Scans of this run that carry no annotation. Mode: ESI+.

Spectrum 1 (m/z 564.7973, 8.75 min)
353.044,328
354.085,57
371.118,91
423.113,1000
424.121,250
441.117,94
477.114,114
495.112,833
496.121,278
547.162,248

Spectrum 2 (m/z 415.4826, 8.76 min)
117.082,86
119.076,1000
126.991,67
133.050,203
259.084,69
279.120,116
295.089,313
373.155,393
396.091,106
397.113,197

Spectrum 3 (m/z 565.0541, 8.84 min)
353.075,344
371.164,261
423.140,1000
424.133,274
441.067,160
477.126,98
495.096,894
496.086,252
545.137,150
547.177,246

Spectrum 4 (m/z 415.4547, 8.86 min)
119.076,1000
133.049,118
245.134,82
247.022,98
295.021,204
305.045,143
373.144,146
378.052,84
379.154,109
397.115,289

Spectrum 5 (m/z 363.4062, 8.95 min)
121.093,767
157.098,646
225.095,152
241.119,234
243.151,387
249.121,230
277.142,1000
278.181,232
335.162,616
345.174,948

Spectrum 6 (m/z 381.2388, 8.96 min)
157.081,318
243.146,501
249.109,104
277.099,151
333.218,102
335.231,212
345.154,139
361.167,157
363.198,1000
364.175,140

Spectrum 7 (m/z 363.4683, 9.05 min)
121.050,728
157.119,511
241.199,391
243.128,588
249.132,347
275.146,880
276.143,370
277.145,1000
335.208,665
345.173,604

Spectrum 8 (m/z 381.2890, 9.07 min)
243.172,95
275.137,220
293.142,310
305.203,82
319.197,109
333.201,207
343.206,105
361.179,1000
362.161,264
363.156,208

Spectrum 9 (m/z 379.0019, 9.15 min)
275.135,222
287.157,74
293.136,272
294.168,83
305.168,101
319.171,103
333.223,210
343.160,138
361.178,1000
362.167,176

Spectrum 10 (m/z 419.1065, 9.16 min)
184.065,395
197.074,285
267.120,376
268.093,930
269.116,751
361.134,144
373.108,158
375.179,1000
376.259,213
401.130,139

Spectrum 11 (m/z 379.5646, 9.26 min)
275.134,278
293.125,681
319.192,235
333.214,316
337.215,887
338.201,285
343.170,275
361.173,1000
362.193,327
363.172,490

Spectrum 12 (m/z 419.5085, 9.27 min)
267.076,45
268.111,119
269.128,56
359.145,61
374.108,47
375.206,181
376.382,45
383.173,35
401.224,184
403.193,1000

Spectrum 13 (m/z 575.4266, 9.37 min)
269.080,25
515.065,28
533.098,50
534.100,32
539.137,102
540.138,42
557.110,1000
558.092,259
559.094,81

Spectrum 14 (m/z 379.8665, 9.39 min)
275.141,254
287.150,89
293.147,436
294.133,113
319.174,89
333.201,186
337.178,250
343.159,108
361.155,1000
362.150,219

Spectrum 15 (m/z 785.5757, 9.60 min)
355.082,111
395.204,217
423.182,1000
424.197,159
536.214,45
554.235,135
717.322,236
718.289,84
738.305,34
767.406,66

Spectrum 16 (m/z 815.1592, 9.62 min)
417.147,157
419.172,454
731.336,524
753.303,102
777.226,129
779.251,132
795.256,328
796.231,135
797.349,1000
798.396,164

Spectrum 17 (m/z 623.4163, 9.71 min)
369.136,346
423.167,1000
424.219,115
441.198,122
477.201,344
495.192,431
551.165,700
552.165,220
569.168,632
570.169,195

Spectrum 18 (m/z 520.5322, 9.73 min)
184.024,1000
185.032,46
331.203,187
332.005,33
455.259,42
475.129,67
501.286,60
502.272,824
503.262,155
504.113,50

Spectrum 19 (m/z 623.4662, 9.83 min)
313.130,398
335.216,924
369.032,445
423.153,735
551.234,674
569.226,712
587.205,365
604.015,483
605.174,1000
606.984,362

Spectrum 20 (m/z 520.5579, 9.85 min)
184.030,241
365.045,37
501.196,31
502.306,1000
503.273,287

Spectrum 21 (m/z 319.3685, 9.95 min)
145.022,292
190.803,452
234.084,355
247.309,312
258.935,367
271.115,477
273.272,292
298.992,699
301.160,1000
302.075,302

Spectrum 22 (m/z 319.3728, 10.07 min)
190.939,358
233.022,190
261.113,228
261.273,173
275.096,368
282.304,168
297.022,286
300.082,176
301.176,1000
303.045,396

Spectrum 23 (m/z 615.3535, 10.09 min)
319.162,1000
320.226,165
562.286,47
578.132,62
580.358,70
595.325,47
596.078,49
597.122,121
598.373,244
599.232,63

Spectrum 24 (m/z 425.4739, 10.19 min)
187.110,198
209.112,620
243.064,332
244.093,762
245.119,447
257.129,185
267.138,1000
268.109,224
285.141,668
407.257,422

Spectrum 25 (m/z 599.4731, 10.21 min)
412.189,41
511.173,40
552.095,45
555.162,96
565.387,106
580.275,41
581.330,38
582.424,1000
583.490,123
584.304,55

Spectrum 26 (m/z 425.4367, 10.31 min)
243.103,325
244.102,349
245.129,363
267.146,604
285.116,388
322.289,1000
405.227,363
407.252,719
408.265,282
423.205,540

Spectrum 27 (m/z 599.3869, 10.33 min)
500.183,91
539.265,103
555.187,384
557.073,93
564.467,174
579.076,201
580.299,133
581.271,207
582.363,1000
583.252,193

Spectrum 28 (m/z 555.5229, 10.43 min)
313.129,214
405.115,178
468.810,183
493.197,197
511.189,1000
513.523,205
536.370,271
536.808,189
537.252,331
537.932,213

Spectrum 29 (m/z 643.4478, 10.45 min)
301.122,345
365.115,273
599.193,409
600.151,296
601.227,264
623.108,276
623.354,355
624.310,696
625.194,1000
626.225,580

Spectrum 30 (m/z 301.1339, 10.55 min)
200.974,198
244.999,310
270.275,552
271.710,214
280.061,236
280.906,392
281.135,703
282.284,1000
283.294,323
284.908,171

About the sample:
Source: Fungi
Acquired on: amaZon X
Preparation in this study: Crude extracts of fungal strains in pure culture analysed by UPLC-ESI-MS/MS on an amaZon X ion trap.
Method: UPLC-ESI-MS/MS, amaZon X
Material: crude extract of pure fungal culture
Setting: root endosphere isolate
Study: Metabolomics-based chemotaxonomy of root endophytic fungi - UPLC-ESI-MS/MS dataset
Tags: Endophytes, Fungi
